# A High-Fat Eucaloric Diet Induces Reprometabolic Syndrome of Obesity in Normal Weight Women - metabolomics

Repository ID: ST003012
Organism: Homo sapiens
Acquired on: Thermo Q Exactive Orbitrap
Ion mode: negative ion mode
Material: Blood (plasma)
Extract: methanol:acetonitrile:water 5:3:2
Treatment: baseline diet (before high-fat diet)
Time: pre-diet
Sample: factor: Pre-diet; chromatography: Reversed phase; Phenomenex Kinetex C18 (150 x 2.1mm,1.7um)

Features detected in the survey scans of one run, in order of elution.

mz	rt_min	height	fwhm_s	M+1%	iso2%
160.938	3.93	3.2e5	15	-	-
257.925	3.93	2.9e5	17	-	-
217.003	3.93	2.4e5	17	-	-
72.992	3.93	2.1e5	11	-	-
163.952	3.93	1.9e5	17	-	-
73.028	3.93	1.8e5	24	-	-
176.949	3.93	1.8e5	12	-	-
276.874	3.93	1.4e5	3	-	-
189.007	3.93	1.1e5	14	-	-
275.881	3.93	1.1e5	15	-	-
176.970	3.93	1.0e5	16	-	-
192.928	3.93	8.5e4	14	-	-
174.863	3.93	6.4e4	15	-	-
240.945	3.93	6.1e4	6	-	-
292.891	3.93	5.4e4	14	-	-
147.920	3.93	5.1e4	14	-	-
126.055	3.93	5.0e4	26	-	-
135.038	3.93	4.9e4	7	-	-
164.071	3.93	4.8e4	6	-	-
236.878	3.93	4.3e4	5	-	-
199.896	3.93	4.0e4	2	-	-
238.990	3.93	3.2e4	5	-	-
199.098	3.93	3.1e4	4	-	-
234.920	3.93	1.9e5	8	-	-
162.934	3.93	1.4e5	15	-	-
149.936	3.93	1.0e5	15	-	-
132.029	3.93	8.8e4	13	-	-
176.057	3.93	5.3e4	9	-	-
312.899	3.93	5.3e4	8	-	-
84.989	3.93	5.0e4	5	-	-
290.894	3.93	4.7e4	23	-	-
273.884	3.93	4.4e4	4	-	-
130.956	3.93	4.2e4	14	-	-
109.003	3.93	4.0e4	3	-	-
208.934	3.93	3.7e4	3	-	-
203.067	3.93	3.6e4	7	-	-
241.933	3.93	3.5e4	11	-	-
278.930	3.93	3.0e4	4	-	-
129.018	3.93	3.0e4	6	-	-
276.949	3.94	3.7e4	3	-	-
193.926	3.96	8.3e4	14	-	-
310.903	3.96	8.1e4	12	-	-
98.954	3.96	7.7e4	16	-	-
117.066	3.96	6.9e4	24	-	-
102.932	3.96	4.9e4	5	-	-
242.105	3.96	3.2e4	14	-	-
293.892	3.96	3.0e4	2	-	-
176.894	3.96	2.7e4	2	-	-
116.924	3.97	2.0e5	6	-	-
173.008	3.98	4.1e4	8	-	-
182.961	3.98	4.1e4	4	-	-
161.913	3.98	1.6e5	14	-	-
116.948	3.98	7.9e4	15	-	-
316.891	3.98	7.8e4	8	-	-
199.919	3.98	6.2e4	19	-	-
148.918	3.98	4.8e4	18	-	-
188.949	3.98	4.5e4	6	-	-
114.987	3.98	4.3e4	23	-	-
164.934	3.98	3.9e4	19	-	-
90.932	3.98	3.0e4	6	-	-
126.018	3.98	2.8e4	3	-	-
66.008	3.99	8.7e4	26	-	-
238.913	3.99	4.2e4	6	-	-
207.105	4.00	3.0e4	3	-	-
146.922	4.01	1.0e5	14	-	-
106.043	4.01	4.5e4	6	-	-
246.886	4.01	3.0e4	5	-	-
137.054	4.01	7.0e4	25	-	-
122.974	4.01	6.8e4	25	-	-
148.070	4.01	3.5e4	4	-	-
112.003	4.01	3.4e4	3	-	-
102.932	4.02	3.0e4	5	-	-
140.939	4.02	2.6e4	3	-	-
162.019	4.02	2.5e4	3	-	-
90.026	4.02	5.4e4	9	-	-
184.903	4.02	2.9e4	5	-	-
123.901	4.04	3.6e4	8	-	-
135.894	4.04	2.9e5	15	-	-
214.859	4.04	1.8e5	11	-	-
200.858	4.04	1.7e5	13	-	-
230.909	4.04	6.1e4	13	-	-
199.850	4.04	5.7e4	9	-	-
83.032	4.04	5.5e4	21	-	-
114.935	4.04	5.0e4	11	-	-
201.859	4.04	4.7e4	13	-	-
112.998	4.04	3.7e4	9	-	-
186.067	4.04	3.0e4	2	-	-
83.026	4.04	3.0e4	4	-	-
165.018	4.04	2.6e4	2	-	-
243.909	4.05	2.9e5	22	-	-
196.885	4.05	2.2e5	17	-	-
132.899	4.05	1.3e5	15	-	-
115.006	4.05	5.4e4	19	-	-
159.030	4.05	5.2e4	23	-	-
220.084	4.05	4.9e4	17	-	-
242.911	4.05	4.5e4	17	-	-
195.088	4.05	3.4e4	13	-	-
115.002	4.05	2.8e4	2	-	-
217.854	4.05	4.1e5	12	-	-
292.837	4.05	1.3e5	9	-	-
218.852	4.05	1.2e5	13	-	-
256.927	4.05	5.8e4	20	-	-
96.975	4.05	3.9e4	15	-	-
276.880	4.05	3.7e4	16	-	-
145.040	4.05	3.4e4	10	-	-
176.894	4.05	3.3e4	3	-	-
206.961	4.05	2.8e4	10	-	-
116.941	4.06	4.0e4	4	-	-
274.884	4.06	7.8e4	18	-	-
316.779	4.07	1.6e5	9	33	-
137.891	4.07	9.7e4	21	-	-
154.974	4.07	4.8e4	12	-	-
185.046	4.07	3.6e4	14	-	-
188.082	4.07	3.4e4	8	-	-
197.885	4.07	3.0e4	9	-	-
154.061	4.08	1.6e5	32	-	-
168.077	4.08	7.1e4	23	-	-
158.035	4.08	6.0e4	9	-	-
207.088	4.08	6.0e4	17	-	-
219.088	4.08	5.3e4	24	-	-
288.899	4.08	5.1e4	12	-	-
177.041	4.08	5.0e4	21	-	-
165.066	4.08	4.0e4	20	-	-
234.820	4.08	3.9e4	6	-	-
297.829	4.08	3.9e4	5	-	-
226.073	4.08	3.5e4	8	-	-
299.777	4.08	3.3e4	4	-	-
116.924	4.08	1.8e5	7	-	-
132.019	4.08	5.9e4	25	-	-
150.889	4.08	3.7e4	21	-	-
207.105	4.08	3.0e4	2	-	-
203.067	4.09	2.5e4	3	-	-
246.100	4.09	3.1e4	7	-	-
258.923	4.09	3.0e4	3	-	-
117.019	4.11	6.5e4	14	-	-
190.062	4.11	6.5e4	18	-	-
147.030	4.11	6.1e4	18	-	-
128.958	4.11	2.8e4	2	-	-
127.050	4.12	2.3e5	33	-	-
133.040	4.12	2.2e5	25	-	-
119.024	4.12	2.2e5	25	-	-
88.987	4.12	2.1e5	16	-	-
160.051	4.12	2.0e5	24	-	-
98.035	4.12	2.0e5	17	-	-
139.050	4.12	1.9e5	30	-	-
166.061	4.12	1.9e5	25	-	-
193.073	4.12	1.2e5	26	-	-
137.046	4.12	1.2e5	12	-	-
84.019	4.12	1.0e5	12	-	-
85.039	4.12	6.2e4	12	-	-
199.062	4.12	5.8e4	14	-	-
176.057	4.12	5.7e4	13	-	-
124.039	4.12	5.7e4	23	-	-
217.073	4.12	5.4e4	19	-	-
181.072	4.12	4.8e4	21	-	-
232.084	4.12	4.8e4	21	-	-
163.050	4.12	4.1e4	17	-	-
96.044	4.12	3.8e4	22	-	-
106.043	4.12	3.8e4	4	-	-
153.077	4.12	3.3e4	3	-	-
164.057	4.12	3.2e4	11	-	-
169.908	4.12	2.6e4	2	-	-
96.976	4.12	1.1e5	10	-	-
112.039	4.12	1.1e5	36	-	-
206.068	4.12	3.6e4	13	-	-
293.892	4.12	2.9e4	7	-	-
155.946	4.12	2.9e4	5	-	-
165.018	4.14	2.9e4	12	-	-
174.946	4.14	2.4e5	22	-	-
178.061	4.14	1.8e5	27	-	-
285.990	4.14	1.5e5	11	-	-
337.797	4.14	1.4e5	17	-	-
338.795	4.14	1.3e5	18	-	-
334.798	4.14	1.1e5	15	-	-
339.797	4.14	8.7e4	17	-	-
78.958	4.14	8.0e4	18	-	-
196.894	4.14	8.0e4	13	-	-
196.905	4.14	6.8e4	9	-	-
167.057	4.14	5.7e4	14	-	-
286.998	4.14	4.2e4	12	-	-
182.961	4.14	4.0e4	11	-	-
204.904	4.14	3.8e4	22	-	-
221.068	4.14	3.7e4	17	-	-
176.894	4.14	3.3e4	5	-	-
201.904	4.14	3.1e4	18	-	-
170.046	4.14	2.6e4	3	-	-
156.077	4.14	2.4e4	4	-	-
340.796	4.15	1.8e5	18	-	-
336.796	4.15	6.7e4	15	-	-
196.072	4.15	4.9e4	22	-	-
262.819	4.15	2.8e4	19	-	-
342.799	4.15	8.5e4	13	-	-
237.992	4.15	3.4e4	12	-	-
203.057	4.16	5.3e4	15	-	-
289.897	4.16	2.8e4	5	-	-
178.950	4.16	2.6e4	5	-	-
153.913	4.16	2.4e4	4	-	-
240.871	4.17	3.4e5	36	-	-
234.872	4.17	2.0e5	35	-	-
223.977	4.17	8.7e4	14	-	-
152.970	4.17	5.8e4	12	-	-
242.930	4.17	4.4e4	26	-	-
262.881	4.17	3.8e4	6	-	-
212.937	4.17	3.5e4	11	-	-
341.796	4.17	3.1e4	18	-	-
111.038	4.17	2.6e4	6	-	-
161.893	4.17	3.4e5	29	-	-
158.892	4.17	3.1e5	30	-	-
132.922	4.17	2.5e5	29	-	-
210.958	4.17	1.4e5	14	-	-
224.974	4.17	1.0e5	10	-	-
194.981	4.17	8.8e4	11	-	-
188.009	4.17	8.5e4	9	-	-
134.959	4.17	8.4e4	13	-	-
210.921	4.17	4.7e4	16	-	-
116.961	4.17	4.3e4	10	-	-
198.918	4.17	3.3e4	6	-	-
133.922	4.17	3.2e4	23	-	-
169.908	4.17	3.1e4	6	-	-
117.932	4.17	2.7e4	11	-	-
152.046	4.18	2.4e5	24	-	-
237.871	4.18	2.4e5	36	-	-
236.992	4.18	2.1e5	11	-	-
144.998	4.18	1.3e5	12	-	-
236.870	4.18	1.3e5	34	-	-
254.949	4.18	9.4e4	12	-	-
149.035	4.18	7.4e4	15	-	-
194.057	4.18	7.1e4	18	-	-
162.030	4.18	5.7e4	19	-	-
208.072	4.18	4.4e4	9	-	-
218.068	4.18	4.3e4	23	-	-
123.030	4.18	4.2e4	21	-	-
195.052	4.18	3.6e4	10	-	-
258.944	4.18	3.6e4	14	-	-
238.990	4.18	3.4e4	11	-	-
92.013	4.18	3.2e4	9	-	-
189.041	4.18	3.0e4	17	-	-
244.084	4.18	3.0e4	6	-	-
235.084	4.18	2.7e4	3	-	-
207.052	4.18	2.4e4	4	-	-
199.073	4.18	2.3e4	3	-	-
140.045	4.18	2.9e5	25	-	-
240.933	4.18	2.1e5	12	-	-
130.982	4.18	1.4e5	11	-	-
94.028	4.18	1.4e5	25	-	-
169.061	4.18	9.5e4	25	-	-
165.041	4.18	5.2e4	31	-	-
122.024	4.18	4.7e4	23	-	-
167.045	4.18	4.6e4	24	-	-
184.903	4.18	3.7e4	11	-	-
178.073	4.18	3.4e4	11	-	-
180.965	4.19	1.4e5	14	-	-
241.933	4.19	4.1e4	12	-	-
116.924	4.20	1.3e5	3	-	-
142.061	4.20	4.9e4	19	-	-
190.888	4.20	2.5e4	20	-	-
239.871	4.21	1.4e5	35	-	-
209.961	4.21	1.0e5	12	-	-
117.003	4.21	3.8e4	13	-	-
256.946	4.21	2.5e4	5	-	-
131.081	4.21	2.2e4	2	-	-
242.873	4.21	1.3e5	37	-	-
272.959	4.21	2.6e4	6	-	-
173.056	4.21	2.5e4	4	-	-
136.039	4.21	2.4e4	6	-	-
181.966	4.21	2.3e4	4	-	-
164.895	4.23	3.4e5	34	-	-
238.870	4.23	2.3e5	39	-	-
132.980	4.23	4.6e4	8	-	-
230.948	4.23	2.9e4	7	-	-
116.914	4.23	2.2e4	3	-	-
198.905	4.23	2.1e4	8	-	-
96.976	4.23	1.0e5	3	-	-
121.003	4.23	3.8e4	21	-	-
131.045	4.23	3.3e4	4	-	-
210.900	4.23	2.3e4	6	-	-
160.935	4.23	2.1e4	10	-	-
182.056	4.24	6.8e4	26	-	-
155.056	4.24	2.2e4	19	-	-
87.027	4.24	2.1e4	3	-	-
156.077	4.26	1.7e4	3	-	-
96.976	4.28	7.7e4	1	-	-
200.880	4.28	3.4e4	12	-	-
252.970	4.28	2.3e4	2	-	-
160.976	4.29	1.8e5	23	-	-
238.954	4.29	5.8e4	21	-	-
150.937	4.29	4.6e4	22	-	-
178.932	4.29	3.8e4	20	-	-
270.926	4.29	2.1e4	15	-	-
131.081	4.29	1.6e4	3	-	-
146.960	4.29	2.3e5	21	-	-
116.924	4.29	1.1e5	11	-	-
224.938	4.29	1.1e5	21	-	-
125.928	4.29	2.3e4	11	-	-
197.067	4.29	2.2e4	15	-	-
145.032	4.29	2.1e4	3	-	-
165.030	4.30	2.0e4	20	-	-
201.858	4.30	1.9e4	5	-	-
147.920	4.31	1.8e4	5	-	-
165.066	4.31	1.9e4	6	-	-
132.981	4.32	4.6e4	16	-	-
90.970	4.32	3.8e4	17	-	-
168.948	4.32	3.4e4	26	-	-
172.885	4.32	3.4e4	10	-	-
158.056	4.32	2.1e4	19	-	-
192.041	4.32	1.9e4	3	-	-
94.982	4.32	1.8e4	5	-	-
190.928	4.32	1.6e4	6	-	-
269.983	4.32	1.5e4	10	-	-
96.976	4.33	1.0e5	4	-	-
118.965	4.33	8.9e4	20	-	-
260.902	4.33	3.0e4	12	-	-
214.896	4.33	1.9e4	3	-	-
164.926	4.33	1.7e4	13	-	-
196.943	4.33	4.9e4	26	-	-
83.026	4.33	2.6e4	5	-	-
218.006	4.33	2.2e4	10	-	-
116.940	4.33	2.1e4	3	-	-
96.027	4.33	2.0e4	11	-	-
156.077	4.33	1.4e4	3	-	-
100.998	4.34	2.0e5	2	-	-
260.818	4.34	1.9e4	6	-	-
182.962	4.34	1.5e4	4	-	-
165.018	4.34	2.1e4	12	-	-
139.943	4.34	1.9e4	4	-	-
192.964	4.34	1.6e4	13	-	-
252.970	4.34	1.6e4	3	-	-
136.936	4.34	1.4e4	5	-	-
92.964	4.34	1.4e4	3	-	-
256.911	4.35	3.8e4	22	-	-
246.887	4.35	3.6e4	17	-	-
183.052	4.35	1.6e4	8	-	-
124.003	4.35	1.4e4	3	-	-
188.887	4.36	1.3e4	5	-	-
142.989	4.36	1.2e4	3	-	-
207.052	4.38	1.7e4	12	-	-
254.865	4.38	2.3e4	20	-	-
145.032	4.40	1.9e4	13	-	-
185.056	4.40	1.7e4	14	-	-
116.934	4.40	1.6e4	6	-	-
93.044	4.40	1.5e4	2	-	-
186.051	4.41	2.0e4	4	-	-
253.866	4.41	2.0e4	22	-	-
348.999	4.41	1.8e4	3	-	-
156.066	4.41	1.6e4	2	-	-
117.931	4.41	1.6e4	4	-	-
172.965	4.41	1.3e4	2	-	-
183.040	4.41	1.3e4	10	-	-
198.901	4.42	1.3e4	4	-	-
269.861	4.44	1.8e4	13	-	-
190.928	4.44	1.4e4	5	-	-
142.040	4.45	1.4e4	15	-	-
131.081	4.45	1.3e4	5	-	-
136.039	4.45	1.2e4	8	-	-
241.870	4.46	1.6e4	9	-	-
156.066	4.46	1.3e4	7	-	-
172.964	4.46	1.1e4	4	-	-
142.974	4.46	2.3e4	29	-	-
115.002	4.46	2.1e4	30	-	-
270.860	4.46	1.7e4	13	-	-
169.025	4.46	1.5e4	5	-	-
151.014	4.46	1.4e4	21	-	-
77.968	4.46	1.3e4	8	-	-
93.044	4.46	1.3e4	2	-	-
252.970	4.46	1.3e4	6	-	-
100.925	4.46	1.2e4	3	-	-
129.018	4.46	1.2e4	3	-	-
272.861	4.48	2.4e4	22	-	-
124.003	4.48	1.4e4	10	-	-
266.862	4.48	1.3e4	21	-	-
187.888	4.48	1.1e4	6	-	-
256.866	4.49	2.8e4	33	-	-
168.910	4.49	1.3e4	3	-	-
184.036	4.49	1.2e4	4	-	-
348.998	4.49	1.1e4	4	-	-
247.886	4.49	1.1e4	6	-	-
99.990	4.50	1.5e4	11	-	-
250.867	4.50	1.8e4	21	-	-
210.900	4.50	1.0e4	10	-	-
200.067	4.50	1.0e4	13	-	-
141.988	4.51	1.3e4	3	-	-
172.965	4.51	1.3e4	4	-	-
214.948	4.51	1.2e4	5	-	-
218.006	4.51	1.1e4	3	-	-
198.901	4.51	1.0e4	12	-	-
100.925	4.53	1.2e4	3	-	-
129.018	4.53	1.0e4	3	-	-
173.104	4.53	9.6e3	9	-	-
92.973	4.55	1.3e4	5	-	-
348.999	4.57	1.5e4	9	-	-
172.964	4.57	1.0e4	3	-	-
172.949	4.58	1.2e4	5	-	-
183.052	4.58	1.1e4	4	-	-
145.086	4.58	1.1e4	23	-	-
163.967	4.58	1.1e4	5	-	-
168.910	4.58	1.1e4	7	-	-
207.052	4.58	1.1e4	11	-	-
258.868	4.58	1.0e4	5	-	-
174.933	4.59	1.3e4	10	-	-
112.022	4.59	1.0e4	4	-	-
